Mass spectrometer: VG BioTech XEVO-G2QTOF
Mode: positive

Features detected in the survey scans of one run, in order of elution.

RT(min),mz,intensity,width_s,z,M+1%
1.02,359.100,8.2e2,1,-,-
1.02,169.034,3.7e2,1,-,-
1.02,97.029,6.8e2,6,-,-
1.03,133.057,3.8e2,3,-,-
1.03,495.024,3.6e2,1,-,-
1.03,275.999,5.6e2,2,-,-
1.03,664.119,4.0e2,1,-,-
1.03,256.128,4.6e2,1,-,-
1.03,359.109,4.0e2,1,-,-
1.03,213.122,6.6e2,1,-,-
1.03,311.132,5.6e2,1,-,-
1.03,397.041,3.6e2,1,-,-
1.04,234.017,5.0e2,1,-,-
1.04,170.081,4.0e2,1,-,-
1.04,277.973,6.5e2,4,-,-
1.04,383.081,8.9e2,2,-,-
1.04,146.065,4.6e2,1,-,-
1.05,311.127,7.4e2,3,-,-
1.05,313.139,4.7e2,1,-,-
1.05,495.014,3.9e2,2,-,-
1.05,198.063,3.7e2,2,-,-
1.05,307.086,4.4e2,2,-,-
1.08,275.993,9.2e2,2,-,-
1.08,69.034,3.5e2,4,-,-
1.08,175.021,5.8e2,1,-,-
1.08,343.124,5.3e2,3,-,-
1.08,396.030,4.5e2,3,-,-
1.08,131.036,3.6e2,1,-,-
1.09,783.214,4.5e2,1,-,-
1.09,289.092,5.4e2,1,-,-
1.09,163.058,5.1e2,2,-,-
1.09,175.109,5.5e2,1,-,-
1.09,343.127,3.7e2,1,-,-
1.10,383.081,5.5e2,1,-,-
1.10,397.046,6.2e2,2,-,-
1.10,441.108,3.8e2,1,-,-
1.10,175.020,3.9e2,1,-,-
1.10,306.008,4.7e2,2,-,-
1.10,225.021,4.2e2,1,-,-
1.11,275.994,1.0e3,2,-,-
1.11,396.041,6.2e2,1,-,-
1.11,131.037,4.7e2,1,-,-
1.11,311.129,4.5e2,2,1,17
1.11,115.039,3.6e2,2,-,-
1.11,495.019,6.5e2,8,-,-
1.11,281.054,4.5e2,1,-,-
1.12,157.014,3.7e2,2,-,-
1.12,212.066,3.5e2,1,-,-
1.12,258.113,4.8e2,1,-,-
1.12,141.961,4.0e2,1,-,-
1.13,358.100,6.6e2,4,-,-
1.13,147.077,5.5e2,1,-,-
1.13,275.994,7.2e2,3,-,-
1.13,279.046,5.5e2,1,-,-
1.14,175.021,3.7e2,1,-,-
1.15,258.112,3.6e2,1,-,-
1.15,85.030,5.7e2,2,-,-
1.15,157.014,5.0e2,3,-,-
1.15,275.990,5.4e2,1,-,-
1.16,97.029,3.6e2,1,-,-
1.16,277.972,5.3e2,1,-,-
1.16,175.025,5.6e2,2,-,-
1.16,263.088,8.5e2,2,-,-
1.17,148.062,4.2e2,1,-,-
1.17,397.047,3.5e2,1,-,-
1.17,277.975,7.2e2,1,-,-
1.19,358.102,6.1e2,1,-,-
1.19,263.089,7.7e2,1,-,-
1.20,129.018,3.7e2,4,-,-
1.20,263.093,4.8e2,1,-,-
1.20,381.077,4.2e2,1,-,-
1.20,396.037,4.3e2,3,-,-
1.21,131.037,5.8e2,1,-,-
1.21,358.100,5.2e2,1,-,-
1.21,131.034,7.0e2,4,-,-
1.21,263.086,5.0e2,3,-,-
1.22,261.037,4.3e2,2,-,-
1.22,163.060,4.3e2,2,-,-
1.22,175.024,8.0e2,2,-,-
1.23,129.018,4.6e2,1,-,-
1.23,158.960,4.2e2,1,-,-
1.24,327.121,4.2e2,3,-,-
1.24,325.116,4.0e2,1,-,-
1.25,214.055,4.3e2,1,-,-
1.25,196.061,8.1e2,1,-,-
1.25,113.964,3.9e2,2,-,-
1.25,72.081,6.8e2,4,-,-
1.26,263.089,4.3e2,1,1,26
1.26,213.067,5.1e2,1,-,-
1.26,163.059,4.2e2,0,-,-
1.26,128.949,3.5e2,1,-,-
1.26,158.962,4.2e2,2,-,-
1.26,281.052,3.6e2,2,-,-
1.27,136.061,4.4e2,1,-,-
1.27,327.125,3.9e2,1,-,-
1.28,329.142,5.0e2,2,-,-
1.28,329.138,5.8e2,1,-,-
1.28,136.064,4.0e2,1,-,-
1.30,136.062,3.9e2,1,-,-
1.30,150.057,3.6e2,0,-,-
